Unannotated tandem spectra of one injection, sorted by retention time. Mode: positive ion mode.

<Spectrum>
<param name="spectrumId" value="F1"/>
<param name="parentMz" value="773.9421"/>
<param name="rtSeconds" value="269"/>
<mass_to_charge>337.2496 338.2527 462.2632 463.2670 464.2665 480.2741 481.2772 482.2747 498.2843 499.2884 500.2859 516.2946 517.2993 518.2977</mass_to_charge>
<height>109 24 999 297 84 762 197 78 701 222 61 402 118 30</height>
</Spectrum>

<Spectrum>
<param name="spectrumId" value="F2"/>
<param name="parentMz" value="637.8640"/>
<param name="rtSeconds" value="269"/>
<mass_to_charge>171.1470 199.1440 199.1778 200.1831 213.1571 227.1725 228.1768 312.2270 326.2397 327.2418 397.3140 425.3079 462.2668 588.3721</mass_to_charge>
<height>77 144 371 70 44 999 118 44 459 110 76 187 55 87</height>
</Spectrum>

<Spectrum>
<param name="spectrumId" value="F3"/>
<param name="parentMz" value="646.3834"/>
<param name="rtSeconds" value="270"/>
<mass_to_charge>215.1371 227.1735 233.1600 286.1746 301.1345 337.2495 338.2567 462.2617 463.2752 480.2781 497.2279 499.2794 501.2851 610.3126</mass_to_charge>
<height>999 127 49 85 73 105 47 171 72 63 99 50 66 48</height>
</Spectrum>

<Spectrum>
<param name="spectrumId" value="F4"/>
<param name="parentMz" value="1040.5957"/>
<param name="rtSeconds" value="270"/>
<mass_to_charge>462.2661 463.2718 480.2743 481.2760 498.2866 499.2874 516.2999 517.2920 533.3188 538.2752 1031.5835 1032.5874 1033.5773 1034.5959</mass_to_charge>
<height>467 209 570 178 711 283 649 215 215 260 999 491 223 149</height>
</Spectrum>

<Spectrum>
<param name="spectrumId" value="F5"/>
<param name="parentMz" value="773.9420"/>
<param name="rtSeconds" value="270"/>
<mass_to_charge>337.2509 338.2529 462.2635 463.2668 464.2651 480.2742 481.2763 482.2775 498.2844 499.2873 500.2869 516.2953 517.2985 518.2986</mass_to_charge>
<height>83 23 999 306 79 739 199 68 670 207 65 381 111 27</height>
</Spectrum>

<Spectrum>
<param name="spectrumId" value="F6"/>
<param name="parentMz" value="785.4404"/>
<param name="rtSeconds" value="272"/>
<mass_to_charge>215.1284 338.2507 458.2378 462.2624 463.2693 480.2780 481.2838 498.2885 499.2850 516.2947 520.2772 538.2776 539.2839 571.3288</mass_to_charge>
<height>107 106 221 997 422 504 230 458 141 381 101 999 262 311</height>
</Spectrum>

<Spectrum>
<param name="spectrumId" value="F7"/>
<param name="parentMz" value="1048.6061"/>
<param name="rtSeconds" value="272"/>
<mass_to_charge>337.2568 462.2639 463.2697 480.2773 481.2736 498.2887 499.2899 500.2877 516.2959 517.3058 533.3282 538.2786 1031.5895 1032.5737</mass_to_charge>
<height>147 999 384 860 155 687 402 166 687 263 151 219 211 187</height>
</Spectrum>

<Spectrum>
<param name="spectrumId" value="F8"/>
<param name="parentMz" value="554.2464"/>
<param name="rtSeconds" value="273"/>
<mass_to_charge>101.0712 120.0816 129.1018 130.0900 136.0741 178.0869 211.1472 213.1178 223.1063 251.0977 256.1387 536.2285 537.2269 554.2460</mass_to_charge>
<height>74 136 73 86 115 74 94 79 82 73 77 107 112 999</height>
</Spectrum>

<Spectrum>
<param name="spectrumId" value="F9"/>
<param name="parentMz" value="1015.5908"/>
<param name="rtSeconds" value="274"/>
<mass_to_charge>337.2510 462.2649 463.2689 464.2681 480.2718 481.2836 482.2787 498.2349 498.2878 499.2836 516.2971 517.3011 518.2906 792.3871</mass_to_charge>
<height>200 999 354 189 738 220 155 96 798 226 454 137 95 90</height>
</Spectrum>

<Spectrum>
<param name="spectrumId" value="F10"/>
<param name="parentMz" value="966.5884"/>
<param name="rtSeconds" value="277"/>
<mass_to_charge>244.1626 357.2504 385.2438 462.2698 464.2714 480.2753 498.2854 499.2917 513.3000 516.3004 518.3049 726.4020 839.4866 966.5949</mass_to_charge>
<height>940 316 223 679 273 603 918 386 494 564 224 431 626 999</height>
</Spectrum>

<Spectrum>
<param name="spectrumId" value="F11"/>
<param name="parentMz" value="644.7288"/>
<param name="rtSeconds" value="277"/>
<mass_to_charge>201.1209 212.1003 229.1524 244.1642 245.1646 296.1942 314.2032 325.1891 357.2453 453.2430 462.2573 546.8399 627.3437 640.4390</mass_to_charge>
<height>423 710 309 999 235 430 304 284 392 317 259 258 257 473</height>
</Spectrum>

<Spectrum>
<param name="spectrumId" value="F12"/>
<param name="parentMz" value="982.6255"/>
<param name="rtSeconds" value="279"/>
<mass_to_charge>177.0559 215.1415 229.1514 337.2517 462.2628 463.2702 480.2748 481.2801 482.2785 498.2863 499.2907 516.2949 517.3033 520.2744</mass_to_charge>
<height>57 127 64 91 999 204 915 324 171 603 226 468 110 101</height>
</Spectrum>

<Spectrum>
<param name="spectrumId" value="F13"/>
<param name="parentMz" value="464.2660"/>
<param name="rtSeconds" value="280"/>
<mass_to_charge>86.0989 129.1036 173.1281 175.1155 199.1438 200.1396 201.0849 209.1328 227.1806 319.2429 337.2476 355.2669 412.2831 430.2956</mass_to_charge>
<height>309 280 249 353 245 480 280 216 236 327 999 365 431 414</height>
</Spectrum>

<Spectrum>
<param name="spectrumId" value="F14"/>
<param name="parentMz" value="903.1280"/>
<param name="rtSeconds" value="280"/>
<mass_to_charge>207.0694 229.1528 230.1601 311.1922 337.2531 343.1882 403.1848 456.2832 462.2610 480.2825 481.1578 498.2844 504.2421 901.3622</mass_to_charge>
<height>91 999 116 84 141 115 86 160 247 203 84 241 85 103</height>
</Spectrum>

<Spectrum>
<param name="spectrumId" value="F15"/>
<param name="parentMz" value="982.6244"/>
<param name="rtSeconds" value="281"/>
<mass_to_charge>159.1133 203.1045 247.1546 261.1606 337.2577 462.2640 463.2699 464.2653 480.2770 481.2795 498.2873 515.3139 516.3010 518.2944</mass_to_charge>
<height>96 107 96 139 162 999 227 133 950 340 640 129 426 137</height>
</Spectrum>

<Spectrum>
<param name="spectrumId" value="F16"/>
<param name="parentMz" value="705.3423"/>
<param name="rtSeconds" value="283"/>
<mass_to_charge>120.0794 126.0228 159.0914 162.0547 173.1279 190.0491 191.0524 208.0616 209.0636 337.2478 355.2586 462.2616 463.2641 480.2776</mass_to_charge>
<height>77 128 105 240 78 373 74 999 132 153 95 112 70 209</height>
</Spectrum>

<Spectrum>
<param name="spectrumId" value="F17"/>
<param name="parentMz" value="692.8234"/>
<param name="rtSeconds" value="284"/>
<mass_to_charge>120.0826 159.0919 159.1140 187.1070 203.1043 215.0984 243.1298 244.1280 245.1253 316.1519 329.1380 632.3789 633.3094 633.3740</mass_to_charge>
<height>197 254 601 999 162 260 171 171 393 290 280 384 181 362</height>
</Spectrum>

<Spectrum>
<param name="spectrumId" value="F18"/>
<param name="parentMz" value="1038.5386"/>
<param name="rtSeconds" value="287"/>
<mass_to_charge>492.3092 502.2942 503.2968 504.2944 520.2361 520.3065 521.3099 522.3147 523.3139 538.3229 556.3265 557.3321 558.3352</mass_to_charge>
<height>26 164 105 61 40 999 264 157 36 59 106 50 34</height>
</Spectrum>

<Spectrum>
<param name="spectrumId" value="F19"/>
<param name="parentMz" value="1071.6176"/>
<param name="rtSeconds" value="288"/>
<mass_to_charge>462.2683 480.2793 498.2845 498.3037 502.3008 503.3045 504.3139 520.3070 521.3131 522.3152 523.3161 556.3275 557.3320 578.3132</mass_to_charge>
<height>116 59 64 68 178 55 51 999 284 201 86 345 124 117</height>
</Spectrum>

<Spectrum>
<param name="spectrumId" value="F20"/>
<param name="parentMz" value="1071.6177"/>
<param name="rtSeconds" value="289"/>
<mass_to_charge>207.0621 462.2617 480.2823 498.2833 502.2936 504.3292 520.3049 521.3069 522.3207 538.3219 539.3059 556.3296 557.3351 578.3029</mass_to_charge>
<height>110 95 128 150 259 73 999 549 463 98 76 340 106 144</height>
</Spectrum>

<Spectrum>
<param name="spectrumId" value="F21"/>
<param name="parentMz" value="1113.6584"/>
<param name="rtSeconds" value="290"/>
<mass_to_charge>502.2927 504.3217 520.2437 520.3078 521.3103 522.3194 523.3157 524.3367 538.3128 540.3412 556.3271 557.3373 558.3417 559.3411</mass_to_charge>
<height>91 98 57 999 360 545 139 49 101 36 297 169 122 42</height>
</Spectrum>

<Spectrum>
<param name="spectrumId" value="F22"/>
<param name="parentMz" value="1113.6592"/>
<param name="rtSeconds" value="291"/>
<mass_to_charge>480.2751 502.2976 504.3017 520.2289 520.3090 521.3085 522.3215 523.3289 538.3194 539.3242 540.3359 556.3278 557.3281 558.3430</mass_to_charge>
<height>63 307 109 86 999 249 966 300 240 66 102 291 155 126</height>
</Spectrum>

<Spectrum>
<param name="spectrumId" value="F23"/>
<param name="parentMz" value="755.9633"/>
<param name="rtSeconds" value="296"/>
<mass_to_charge>187.1042 221.1499 229.1571 311.2332 372.1907 464.2795 465.2884 466.2823 480.2682 481.2803 482.2919 483.2864 678.3893 755.9724</mass_to_charge>
<height>95 85 94 73 94 999 292 198 312 101 365 127 81 105</height>
</Spectrum>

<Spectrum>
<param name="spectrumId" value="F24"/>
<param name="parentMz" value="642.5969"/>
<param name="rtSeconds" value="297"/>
<mass_to_charge>147.1112 149.1207 155.0792 175.1462 195.0900 201.1552 208.0631 339.2625 464.2801 465.2815 466.3122 467.3231 472.2591 492.2666</mass_to_charge>
<height>131 121 105 176 249 124 139 169 999 421 333 177 109 128</height>
</Spectrum>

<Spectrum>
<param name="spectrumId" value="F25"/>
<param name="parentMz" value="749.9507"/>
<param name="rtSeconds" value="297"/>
<mass_to_charge>339.2712 462.2737 464.2800 465.2150 465.2839 466.2814 482.2896 483.2968 484.3012 500.2986</mass_to_charge>
<height>28 24 999 26 268 96 262 85 30 70</height>
</Spectrum>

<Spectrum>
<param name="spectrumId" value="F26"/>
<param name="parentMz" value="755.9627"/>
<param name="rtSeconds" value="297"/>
<mass_to_charge>215.1396 229.1561 339.2676 462.2696 464.2819 465.2365 465.2835 466.2843 480.2674 481.2775 482.2872 483.2984 498.2987 504.2793</mass_to_charge>
<height>105 80 68 126 999 109 532 183 102 101 249 171 76 134</height>
</Spectrum>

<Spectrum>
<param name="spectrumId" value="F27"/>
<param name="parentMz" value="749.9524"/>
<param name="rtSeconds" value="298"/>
<mass_to_charge>339.2575 462.2584 464.2789 465.2836 466.2869 482.2917 483.2958 484.2894 500.2454 500.2917 502.2975</mass_to_charge>
<height>42 30 999 250 99 450 108 36 22 46 20</height>
</Spectrum>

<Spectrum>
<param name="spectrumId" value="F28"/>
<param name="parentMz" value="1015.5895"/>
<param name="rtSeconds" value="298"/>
<mass_to_charge>462.2678 463.2585 464.2826 465.2876 466.2880 480.2764 482.2914 483.2942 498.2803 500.2962 501.3074 522.2787 523.2753 999.6214</mass_to_charge>
<height>160 60 999 349 117 181 254 86 71 159 77 118 61 63</height>
</Spectrum>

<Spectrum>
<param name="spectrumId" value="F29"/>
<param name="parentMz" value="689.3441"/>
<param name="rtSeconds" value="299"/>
<mass_to_charge>126.0231 146.0595 174.0537 175.0579 177.0535 192.0650 193.0664 319.2398 337.2445 355.2650 462.2662 463.2698 464.2851 480.2762</mass_to_charge>
<height>429 460 428 70 224 999 139 75 143 117 236 73 181 239</height>
</Spectrum>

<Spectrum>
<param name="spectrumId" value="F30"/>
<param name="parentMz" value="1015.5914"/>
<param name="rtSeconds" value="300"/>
<mass_to_charge>376.2241 462.2671 464.2211 464.2824 465.2884 466.2766 480.2820 482.2891 483.2901 498.2882 499.2795 500.3043 522.2901 523.2899</mass_to_charge>
<height>74 240 86 999 392 147 171 487 133 209 83 152 185 82</height>
</Spectrum>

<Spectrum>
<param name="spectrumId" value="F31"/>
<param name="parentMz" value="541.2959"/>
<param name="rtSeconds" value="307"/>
<mass_to_charge>116.0677 120.0800 122.0576 138.0902 175.1441 207.1474 251.1734 252.1772 263.1396 279.1672 280.1694 426.2326 457.3050 487.3029</mass_to_charge>
<height>152 130 125 799 121 186 999 273 196 416 116 197 142 132</height>
</Spectrum>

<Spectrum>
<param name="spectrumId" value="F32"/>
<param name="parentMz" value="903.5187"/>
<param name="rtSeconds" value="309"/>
<mass_to_charge>212.0947 215.1353 219.1077 244.1247 316.1589 317.1690 318.1582 326.2324 362.2003 425.3131 475.2817 479.2235 489.2893 588.3599</mass_to_charge>
<height>71 100 76 71 999 105 93 109 70 207 69 230 148 182</height>
</Spectrum>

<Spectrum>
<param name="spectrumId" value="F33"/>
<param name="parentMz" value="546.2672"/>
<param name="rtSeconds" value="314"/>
<mass_to_charge>85.0279 107.0468 110.0695 120.0786 123.0413 129.1013 136.0751 144.0998 305.2065 306.2108 323.2276 466.2612 466.3141 467.3134</mass_to_charge>
<height>341 133 121 184 334 138 157 274 619 240 172 150 999 321</height>
</Spectrum>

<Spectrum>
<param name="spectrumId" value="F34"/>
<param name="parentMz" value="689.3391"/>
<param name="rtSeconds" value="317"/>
<mass_to_charge>174.0504 192.0677 213.1403 337.2662 338.2615 462.2707 463.2778 464.2808 465.2747 480.2847 498.3080 653.3342 654.3413 671.3410</mass_to_charge>
<height>54 183 47 181 65 999 414 109 51 102 58 105 80 76</height>
</Spectrum>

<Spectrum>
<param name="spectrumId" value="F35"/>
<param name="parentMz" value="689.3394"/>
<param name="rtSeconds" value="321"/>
<mass_to_charge>126.0222 146.0614 147.1129 174.0513 192.0647 208.0598 211.1449 227.1417 228.1405 319.2409 337.2483 338.2487 462.2645 463.2648</mass_to_charge>
<height>203 185 109 125 228 140 107 132 90 143 614 166 999 241</height>
</Spectrum>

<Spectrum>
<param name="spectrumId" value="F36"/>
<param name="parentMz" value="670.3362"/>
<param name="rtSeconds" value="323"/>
<mass_to_charge>120.0772 136.0740 211.1422 215.1361 218.0934 246.0883 258.1049 333.2166 435.2726 442.2125 461.2668 494.3408 495.3512 667.3649</mass_to_charge>
<height>65 68 66 91 66 140 83 62 104 65 70 999 464 69</height>
</Spectrum>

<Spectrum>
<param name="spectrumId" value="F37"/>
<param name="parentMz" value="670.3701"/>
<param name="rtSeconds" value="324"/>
<mass_to_charge>123.0431 218.0933 228.1331 258.1028 305.2453 333.2395 334.2438 355.2559 435.2648 494.3406 495.2717 495.3457 496.3013 670.3723</mass_to_charge>
<height>32 32 41 40 46 280 65 30 129 999 39 340 39 257</height>
</Spectrum>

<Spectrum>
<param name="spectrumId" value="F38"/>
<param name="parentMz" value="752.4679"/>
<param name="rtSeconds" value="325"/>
<mass_to_charge>129.1004 155.1433 203.1007 222.1466 222.1816 223.1680 239.1451 280.1708 326.1720 327.1623 328.1714 344.1861 345.1889 346.1839</mass_to_charge>
<height>62 131 59 55 184 220 222 71 327 131 65 999 256 62</height>
</Spectrum>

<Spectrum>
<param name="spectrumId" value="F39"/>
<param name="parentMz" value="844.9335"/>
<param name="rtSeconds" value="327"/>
<mass_to_charge>101.0738 219.1336 220.1388 230.1104 242.1509 329.1799 330.1637 343.1936 347.1911 460.2721 470.2459 688.3641 689.3732 690.3722</mass_to_charge>
<height>92 999 155 93 193 132 92 116 567 206 143 690 223 100</height>
</Spectrum>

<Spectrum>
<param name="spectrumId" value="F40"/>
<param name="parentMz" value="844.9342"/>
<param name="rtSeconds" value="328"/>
<mass_to_charge>173.1255 185.1657 219.1331 220.1304 230.1072 242.1496 329.1765 347.1862 348.1880 460.2692 470.2304 688.3540 689.3543 690.3596</mass_to_charge>
<height>119 122 999 114 119 201 129 867 184 283 188 575 255 109</height>
</Spectrum>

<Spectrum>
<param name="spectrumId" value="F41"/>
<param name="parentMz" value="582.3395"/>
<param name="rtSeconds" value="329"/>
<mass_to_charge>88.0375 120.0096 129.1021 130.0471 138.0170 145.0687 162.0205 180.0324 182.0269 253.1956 297.1194 349.2870 367.3006 399.2682</mass_to_charge>
<height>55 63 92 279 65 89 999 224 60 69 158 152 123 73</height>
</Spectrum>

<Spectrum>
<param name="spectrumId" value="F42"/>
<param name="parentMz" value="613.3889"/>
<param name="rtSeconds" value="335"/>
<mass_to_charge>141.0156 159.0259 253.1949 255.2090 281.1225 327.2601 363.2929 365.3178 381.3094 382.3113 383.3206 384.3279 399.3213 401.3244</mass_to_charge>
<height>244 122 104 169 179 104 107 128 999 420 501 147 456 119</height>
</Spectrum>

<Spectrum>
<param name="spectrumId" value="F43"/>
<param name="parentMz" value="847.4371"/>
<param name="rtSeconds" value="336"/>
<mass_to_charge>86.0954 132.1013 189.1199 232.0964 246.0944 246.1409 317.1807 318.1833 343.1228 414.1583 415.1678 430.2505 527.2458 528.2579</mass_to_charge>
<height>188 240 257 186 170 726 999 178 335 621 270 152 447 200</height>
</Spectrum>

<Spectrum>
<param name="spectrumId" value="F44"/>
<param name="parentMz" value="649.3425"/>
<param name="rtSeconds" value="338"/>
<mass_to_charge>110.0618 147.1104 151.0738 175.1136 201.1264 263.1279 263.1524 293.2103 415.3240 416.3205 473.3221 474.3233 475.3453 649.3468</mass_to_charge>
<height>54 47 49 48 58 85 92 59 55 92 999 372 48 125</height>
</Spectrum>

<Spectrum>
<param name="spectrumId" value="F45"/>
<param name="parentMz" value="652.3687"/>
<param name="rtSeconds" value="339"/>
<mass_to_charge>120.0798 129.1011 136.0714 181.0611 215.1308 263.1333 264.1360 415.3105 423.2841 473.3187 474.3211 475.3133 566.2816 649.3500</mass_to_charge>
<height>53 49 77 59 52 999 224 50 49 226 209 59 67 133</height>
</Spectrum>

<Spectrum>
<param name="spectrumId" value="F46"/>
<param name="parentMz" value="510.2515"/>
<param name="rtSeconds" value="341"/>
<mass_to_charge>138.0509 173.0900 225.1564 251.1378 254.1156 281.1154 299.1287 300.1162 333.1856 364.2252 367.1895 413.2021 414.2160 510.2540</mass_to_charge>
<height>154 59 54 68 128 80 54 259 62 82 142 673 88 999</height>
</Spectrum>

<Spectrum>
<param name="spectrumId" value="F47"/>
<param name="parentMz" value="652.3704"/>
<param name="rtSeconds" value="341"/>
<mass_to_charge>86.0992 120.0826 165.0909 167.0657 199.1820 211.1424 213.1331 263.1357 264.1369 299.1279 458.3111 508.2617 562.2775 649.3925</mass_to_charge>
<height>54 82 49 57 67 57 42 999 104 57 49 37 53 38</height>
</Spectrum>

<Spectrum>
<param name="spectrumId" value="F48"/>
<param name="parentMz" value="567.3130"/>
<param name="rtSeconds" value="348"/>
<mass_to_charge>110.0696 131.0580 136.0777 151.0707 167.0818 173.1252 198.0875 199.0785 199.0976 215.1424 226.0835 227.0745 325.2191 339.1671</mass_to_charge>
<height>140 83 92 146 130 113 992 113 220 86 999 205 82 176</height>
</Spectrum>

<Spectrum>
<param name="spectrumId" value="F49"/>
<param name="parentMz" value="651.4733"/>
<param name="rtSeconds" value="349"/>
<mass_to_charge>84.0825 86.0974 110.0758 129.1054 180.1096 263.1365 299.1124 299.1397 300.1357 301.1532 335.2141 337.2318 338.2245 439.3474</mass_to_charge>
<height>50 56 61 66 65 102 69 110 203 53 101 999 176 56</height>
</Spectrum>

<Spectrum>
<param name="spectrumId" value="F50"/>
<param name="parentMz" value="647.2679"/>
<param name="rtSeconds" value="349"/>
<mass_to_charge>190.0845 205.0936 215.1050 241.1290 255.1108 279.2288 288.1258 299.1324 300.1401 327.1313 337.2279 443.1828 473.3249 647.2660</mass_to_charge>
<height>83 90 88 84 112 84 84 999 156 151 95 108 130 185</height>
</Spectrum>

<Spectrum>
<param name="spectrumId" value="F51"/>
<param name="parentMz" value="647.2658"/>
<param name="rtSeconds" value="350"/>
<mass_to_charge>115.0399 148.0733 199.0251 203.0680 205.0898 255.1118 299.1337 300.1391 301.1291 327.1246 329.1500 442.1638 443.1696 473.3142</mass_to_charge>
<height>124 93 110 80 108 95 999 187 141 152 98 109 210 242</height>
</Spectrum>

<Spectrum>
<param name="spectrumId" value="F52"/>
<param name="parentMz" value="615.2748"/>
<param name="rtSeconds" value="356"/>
<mass_to_charge>129.1017 137.0977 143.1101 153.1254 165.0887 170.0545 200.1359 201.1195 243.1088 285.1189 286.1471 299.1425 313.1493 314.1545</mass_to_charge>
<height>122 73 73 68 110 77 74 70 90 141 61 75 999 225</height>
</Spectrum>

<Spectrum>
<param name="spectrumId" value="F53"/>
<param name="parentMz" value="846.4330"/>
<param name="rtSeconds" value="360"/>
<mass_to_charge>119.0858 120.0854 129.0546 135.0797 136.0821 147.0614 281.1366 282.1293 295.1170 397.1945 415.2076 416.2134 432.2365 437.1887</mass_to_charge>
<height>675 97 38 203 36 55 232 48 60 48 999 216 44 258</height>
</Spectrum>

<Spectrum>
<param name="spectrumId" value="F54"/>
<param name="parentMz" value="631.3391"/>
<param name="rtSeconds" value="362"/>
<mass_to_charge>110.0691 129.1087 143.1134 151.0727 159.0885 187.0789 189.1679 397.3049 400.3143 417.3124 455.3104 456.3117 457.2964 457.3211</mass_to_charge>
<height>110 80 100 219 85 115 98 89 110 95 999 364 107 133</height>
</Spectrum>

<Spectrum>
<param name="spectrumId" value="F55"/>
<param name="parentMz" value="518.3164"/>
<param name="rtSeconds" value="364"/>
<mass_to_charge>86.0970 110.0660 124.9851 131.0757 136.0824 145.0933 159.1127 184.0759 185.1267 191.1107 214.1643 217.1068 227.1773 462.2697</mass_to_charge>
<height>128 105 72 66 57 80 61 999 58 57 55 54 56 81</height>
</Spectrum>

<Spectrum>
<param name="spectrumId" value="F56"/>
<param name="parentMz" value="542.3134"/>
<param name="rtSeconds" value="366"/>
<mass_to_charge>103.0429 123.0426 124.9956 147.0416 149.0532 162.1098 177.0863 184.0709 185.0727 224.1018 319.0789 319.2567 347.2497 348.2563</mass_to_charge>
<height>21 110 44 63 23 34 22 999 81 23 22 33 147 74</height>
</Spectrum>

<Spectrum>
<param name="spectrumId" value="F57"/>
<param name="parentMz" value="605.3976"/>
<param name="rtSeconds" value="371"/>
<mass_to_charge>111.1209 125.1369 126.0194 129.1014 133.0982 141.0172 159.0923 165.0889 166.0912 177.0843 189.1329 295.0858 341.1099 429.2954</mass_to_charge>
<height>41 35 36 40 33 107 37 999 120 40 37 32 35 43</height>
</Spectrum>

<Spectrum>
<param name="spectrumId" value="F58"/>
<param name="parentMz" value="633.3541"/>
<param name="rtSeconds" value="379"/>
<mass_to_charge>126.0223 137.0603 145.0990 165.0739 197.1167 313.1493 314.1559 440.2125 456.2952 457.2254 457.3243 458.3252 459.3451 633.3634</mass_to_charge>
<height>51 53 56 47 51 58 41 59 43 60 999 178 77 189</height>
</Spectrum>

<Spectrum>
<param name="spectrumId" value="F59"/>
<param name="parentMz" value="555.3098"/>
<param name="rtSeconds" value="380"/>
<mass_to_charge>123.0424 124.0451 147.0434 149.0596 161.0592 203.0676 233.0779 245.0440 333.2783 334.2787 361.2695 362.2732 385.2724 426.2742</mass_to_charge>
<height>999 110 367 97 91 77 111 73 175 80 667 155 163 76</height>
</Spectrum>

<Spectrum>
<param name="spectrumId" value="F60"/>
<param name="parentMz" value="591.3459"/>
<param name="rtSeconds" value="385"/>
<mass_to_charge>116.0708 120.0821 146.9815 188.1428 189.1450 222.1237 223.1276 229.1513 277.2125 335.2095 336.2114 363.1993 364.2051 413.2955</mass_to_charge>
<height>208 88 122 461 97 688 101 177 79 999 308 427 106 102</height>
</Spectrum>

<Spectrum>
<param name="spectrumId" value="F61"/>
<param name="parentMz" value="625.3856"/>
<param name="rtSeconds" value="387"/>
<mass_to_charge>104.1055 109.1006 151.0732 175.1452 203.1815 393.9766 413.3291 413.9778 414.3303 477.9821 540.0031 558.0065 622.0201 623.0228</mass_to_charge>
<height>56 67 183 70 54 56 85 63 68 60 207 62 999 334</height>
</Spectrum>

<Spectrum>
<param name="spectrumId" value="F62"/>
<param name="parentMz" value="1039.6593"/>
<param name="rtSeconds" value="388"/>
<mass_to_charge>104.1065 184.0710 520.3337 521.3358 522.3448 534.3552 544.3298 623.4282 1039.6635</mass_to_charge>
<height>62 80 999 289 44 22 23 26 167</height>
</Spectrum>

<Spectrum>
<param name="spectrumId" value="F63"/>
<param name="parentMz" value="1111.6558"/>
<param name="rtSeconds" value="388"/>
<mass_to_charge>104.1061 184.0702 520.3037 520.3383 521.3340 542.3104 544.3285 545.3314 546.3410 566.3080 568.3243 569.3448 590.3113 1111.6501</mass_to_charge>
<height>275 165 106 202 142 270 999 284 96 169 768 157 146 348</height>
</Spectrum>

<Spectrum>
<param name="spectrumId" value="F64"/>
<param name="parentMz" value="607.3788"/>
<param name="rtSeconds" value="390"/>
<mass_to_charge>151.0737 152.0731 159.0910 175.0741 176.0752 215.0693 216.0750 217.0811 247.0922 273.0692 291.0786 353.2244 413.3511 496.3517</mass_to_charge>
<height>999 76 68 449 67 54 77 355 211 55 80 52 56 112</height>
</Spectrum>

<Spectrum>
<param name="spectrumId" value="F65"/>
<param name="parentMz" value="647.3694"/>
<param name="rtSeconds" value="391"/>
<mass_to_charge>141.0956 143.0969 151.0728 152.0744 162.9957 199.0166 215.1405 279.2307 471.2552 471.3391 471.4489 472.3391 473.3297 647.3601</mass_to_charge>
<height>30 33 84 40 26 34 28 32 112 999 38 295 60 127</height>
</Spectrum>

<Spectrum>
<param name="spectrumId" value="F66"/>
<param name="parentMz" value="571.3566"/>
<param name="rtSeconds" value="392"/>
<mass_to_charge>86.0960 104.1088 163.1387 175.0680 184.0699 185.0717 185.1239 211.1366 216.0739 217.0806 218.0898 247.0916 291.0832 496.3493</mass_to_charge>
<height>36 59 29 34 999 90 31 27 41 210 29 138 52 69</height>
</Spectrum>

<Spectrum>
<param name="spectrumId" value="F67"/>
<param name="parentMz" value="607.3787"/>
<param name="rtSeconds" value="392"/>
<mass_to_charge>151.0765 152.0812 165.0918 175.0753 176.0816 216.0818 217.0495 217.0866 218.0859 247.0964 248.1000 291.0856 292.0845 496.3572</mass_to_charge>
<height>804 81 85 999 110 149 69 481 75 351 77 186 111 183</height>
</Spectrum>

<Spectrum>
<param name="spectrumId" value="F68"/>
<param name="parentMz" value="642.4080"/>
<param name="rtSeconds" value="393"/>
<mass_to_charge>110.0715 129.1057 136.0797 151.0313 151.0747 152.0750 165.0883 175.0685 185.1670 205.1187 247.0952 291.0732 431.3343 599.3423</mass_to_charge>
<height>197 106 105 100 999 273 239 91 85 127 107 159 121 88</height>
</Spectrum>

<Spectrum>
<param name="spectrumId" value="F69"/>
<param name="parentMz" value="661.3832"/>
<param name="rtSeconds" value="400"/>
<mass_to_charge>104.1126 120.0612 159.0935 165.0883 166.0853 180.1012 185.1245 191.1012 243.1322 312.2311 359.6584 485.3540 486.3554 661.3875</mass_to_charge>
<height>44 50 76 125 88 45 51 45 54 48 60 999 266 85</height>
</Spectrum>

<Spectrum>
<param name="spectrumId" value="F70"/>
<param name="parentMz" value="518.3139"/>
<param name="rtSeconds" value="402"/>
<mass_to_charge>86.0977 104.1109 105.1119 146.9836 176.9846 184.0773 313.2040 313.2736 314.2753 415.2240 459.2506 460.2527 461.2643 478.3099</mass_to_charge>
<height>58 444 38 283 38 126 25 326 67 37 999 243 36 22</height>
</Spectrum>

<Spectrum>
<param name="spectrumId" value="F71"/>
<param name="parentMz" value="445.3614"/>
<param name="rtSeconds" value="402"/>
<mass_to_charge>85.0319 107.0865 117.0668 135.0846 151.0769 165.0887 166.0902 173.1226 175.1416 183.0281 183.1107 191.0401 205.1966 285.2597</mass_to_charge>
<height>152 50 73 55 95 999 190 62 58 57 64 62 66 56</height>
</Spectrum>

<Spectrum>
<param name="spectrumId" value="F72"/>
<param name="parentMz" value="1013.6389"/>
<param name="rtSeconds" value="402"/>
<mass_to_charge>104.1078 184.0792 431.3340 459.2478 460.2516 496.3421 497.2917 497.3559 498.3489 518.2577 518.3253 519.3339 520.3328 548.3707</mass_to_charge>
<height>280 92 44 101 70 374 49 64 48 152 999 382 128 45</height>
</Spectrum>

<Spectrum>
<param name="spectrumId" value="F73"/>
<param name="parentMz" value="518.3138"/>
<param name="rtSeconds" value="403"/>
<mass_to_charge>86.0979 104.1052 105.1105 124.9984 146.9782 176.9886 184.0697 313.2690 314.2648 415.2155 459.2408 460.2393 461.2447 518.3162</mass_to_charge>
<height>63 512 37 40 286 46 330 234 55 33 999 205 31 33</height>
</Spectrum>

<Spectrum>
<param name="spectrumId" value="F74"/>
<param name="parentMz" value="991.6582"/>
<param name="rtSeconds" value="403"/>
<mass_to_charge>104.1069 105.1054 129.0544 184.0654 243.1387 339.2964 478.3117 480.3028 496.3318 497.3398 498.3371 510.3462 519.2925 599.4254</mass_to_charge>
<height>157 31 29 158 30 57 57 48 999 328 65 34 30 53</height>
</Spectrum>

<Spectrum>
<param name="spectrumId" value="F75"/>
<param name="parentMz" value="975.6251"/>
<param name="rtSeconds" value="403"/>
<mass_to_charge>86.0991 104.1077 184.0549 184.0749 187.1017 488.1729 488.2619 496.1866 496.3246 497.3179 497.3928 498.3219 518.3097 801.4214</mass_to_charge>
<height>40 151 68 213 43 44 54 45 999 220 76 44 57 49</height>
</Spectrum>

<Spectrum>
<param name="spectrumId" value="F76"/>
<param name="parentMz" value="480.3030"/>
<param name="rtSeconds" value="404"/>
<mass_to_charge>95.0941 97.1052 98.9909 135.1171 151.9897 155.0154 241.0285 265.2430 308.2898 339.1970 339.2324 339.2891 339.3128 340.3112</mass_to_charge>
<height>82 96 104 189 79 190 89 79 256 224 325 999 849 167</height>
</Spectrum>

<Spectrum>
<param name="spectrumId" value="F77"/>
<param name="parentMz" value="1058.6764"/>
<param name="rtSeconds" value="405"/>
<mass_to_charge>127.0875 229.1631 339.2310 339.2833 340.2863 462.2935 463.2755 479.2204 479.2561 480.3017 481.3013 496.3334 592.3808 886.7157</mass_to_charge>
<height>33 34 38 187 36 129 35 34 64 999 169 44 33 49</height>
</Spectrum>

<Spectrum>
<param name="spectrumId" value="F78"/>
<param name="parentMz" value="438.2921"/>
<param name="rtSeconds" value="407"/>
<mass_to_charge>84.0784 95.0876 119.0862 140.0751 153.0570 155.0210 266.2885 267.2982 284.2531 284.2970 285.2746 285.3032 364.2725 420.2850</mass_to_charge>
<height>95 92 64 78 60 104 999 186 71 178 58 79 63 65</height>
</Spectrum>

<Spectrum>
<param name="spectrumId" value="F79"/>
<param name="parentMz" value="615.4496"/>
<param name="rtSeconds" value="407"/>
<mass_to_charge>135.1202 143.1169 151.0792 165.0901 175.0832 179.0415 199.0115 301.2133 302.2179 317.1992 319.1638 319.2219 320.2254 321.2362</mass_to_charge>
<height>30 24 30 35 29 28 27 162 43 25 92 999 168 25</height>
</Spectrum>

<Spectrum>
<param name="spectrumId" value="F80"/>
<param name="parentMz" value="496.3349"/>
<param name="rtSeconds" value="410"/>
<mass_to_charge>104.1074 105.1223 124.9988 129.1052 157.1031 183.1270 184.0693 185.0733 187.1427 189.0889 197.1212 223.1001 261.1767 313.2684</mass_to_charge>
<height>187 26 59 41 35 23 999 121 39 26 30 25 24 49</height>
</Spectrum>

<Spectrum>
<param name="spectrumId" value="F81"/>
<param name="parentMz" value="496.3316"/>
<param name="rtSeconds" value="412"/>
<mass_to_charge>86.0990 104.1057 124.9659 124.9953 132.9621 133.0993 151.0685 163.0181 184.0004 184.0747 185.0677 241.1871 285.9429 313.2491</mass_to_charge>
<height>272 333 47 60 49 64 49 49 49 999 56 49 60 68</height>
</Spectrum>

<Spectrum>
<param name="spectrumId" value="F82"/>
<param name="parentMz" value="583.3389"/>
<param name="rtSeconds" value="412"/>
<mass_to_charge>95.0864 123.0418 124.0487 147.0414 149.0508 155.0092 163.0742 189.0556 229.0481 361.3040 389.2989 390.3117 413.3081 454.3110</mass_to_charge>
<height>60 999 155 342 64 68 81 85 63 86 509 170 103 58</height>
</Spectrum>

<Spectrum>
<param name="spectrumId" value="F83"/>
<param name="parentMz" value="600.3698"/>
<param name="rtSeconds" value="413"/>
<mass_to_charge>95.0877 121.0983 123.0436 147.0424 155.0050 199.0166 261.0317 341.2462 341.2997 342.2561 342.2923 389.2968 390.3026 425.3287</mass_to_charge>
<height>169 106 382 133 220 285 148 128 999 151 264 637 174 107</height>
</Spectrum>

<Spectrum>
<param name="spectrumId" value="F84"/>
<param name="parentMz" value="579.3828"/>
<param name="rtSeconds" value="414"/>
<mass_to_charge>141.0177 147.1108 159.0236 187.1450 205.1775 233.1998 241.1853 255.2020 259.1884 367.3297 368.3202 368.3544 385.3303 386.3405</mass_to_charge>
<height>803 198 257 289 242 189 398 503 298 999 257 255 453 299</height>
</Spectrum>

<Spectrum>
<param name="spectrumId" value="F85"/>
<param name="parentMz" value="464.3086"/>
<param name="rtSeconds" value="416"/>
<mass_to_charge>84.0821 107.0850 110.0702 121.0950 136.1019 155.0099 156.0729 230.2132 292.2946 293.2995 310.3021 311.3173 390.2736 464.3087</mass_to_charge>
<height>54 74 102 106 60 193 70 58 999 190 256 74 82 55</height>
</Spectrum>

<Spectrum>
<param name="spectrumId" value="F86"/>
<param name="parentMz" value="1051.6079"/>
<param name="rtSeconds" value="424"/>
<mass_to_charge>106.0484 260.0518 341.2996 342.3008 421.2692 422.2737 508.2967 509.2841 526.1964 526.3104 527.2183 527.3090 528.3165 548.2783</mass_to_charge>
<height>64 66 562 80 195 44 232 39 38 999 63 246 62 47</height>
</Spectrum>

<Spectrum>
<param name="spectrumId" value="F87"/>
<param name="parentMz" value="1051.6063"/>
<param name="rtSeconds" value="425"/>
<mass_to_charge>88.0336 106.0498 260.0438 341.2979 342.3063 421.2068 421.2653 482.3024 483.3219 508.2887 526.2379 526.3060 527.3053 528.3064</mass_to_charge>
<height>74 80 148 765 154 74 150 94 75 163 94 999 404 87</height>
</Spectrum>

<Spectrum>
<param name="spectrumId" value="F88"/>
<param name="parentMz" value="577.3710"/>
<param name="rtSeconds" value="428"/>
<mass_to_charge>137.0561 141.0138 151.0734 161.0549 163.0696 175.0767 177.0859 184.0736 191.1011 203.0651 233.0798 277.0658 466.3235 467.3365</mass_to_charge>
<height>999 115 122 199 133 96 555 118 243 225 133 149 110 118</height>
</Spectrum>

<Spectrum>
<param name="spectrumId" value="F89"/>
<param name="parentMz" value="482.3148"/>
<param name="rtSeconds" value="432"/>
<mass_to_charge>95.0847 98.9821 109.1002 123.1150 124.0162 155.0063 173.0192 216.0607 285.2724 310.3032 311.3075 341.2964 342.3008 343.3050</mass_to_charge>
<height>53 56 31 34 27 47 41 27 25 298 58 999 232 24</height>
</Spectrum>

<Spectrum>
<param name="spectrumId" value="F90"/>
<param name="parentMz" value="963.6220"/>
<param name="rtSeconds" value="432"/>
<mass_to_charge>341.2968 342.3006 421.2605 464.3019 465.3135 482.3145 483.3169 484.3161</mass_to_charge>
<height>305 76 30 181 44 999 234 34</height>
</Spectrum>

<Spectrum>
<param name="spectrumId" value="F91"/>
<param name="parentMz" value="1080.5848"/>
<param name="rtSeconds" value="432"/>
<mass_to_charge>299.1079 299.1478 313.0916 313.1597 314.1016 314.1663 315.1663 341.3071 482.3340 599.1351 599.1984 599.3146 600.3011 600.3624</mass_to_charge>
<height>62 39 136 999 73 183 33 36 125 56 49 96 68 30</height>
</Spectrum>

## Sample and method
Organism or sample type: Mus musculus
MS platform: maXis
Preparation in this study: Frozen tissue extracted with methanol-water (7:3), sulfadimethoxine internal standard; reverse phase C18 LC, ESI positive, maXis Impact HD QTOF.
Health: healthy
Background: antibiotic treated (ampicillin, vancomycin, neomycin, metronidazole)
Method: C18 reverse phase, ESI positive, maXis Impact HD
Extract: methanol-water (7:3)
Treatment: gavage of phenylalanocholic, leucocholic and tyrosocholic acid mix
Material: ileum
Data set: Antibiotic Mice All Tissue
Keywords: Antibiotics, Bile Acids, Mice tissue
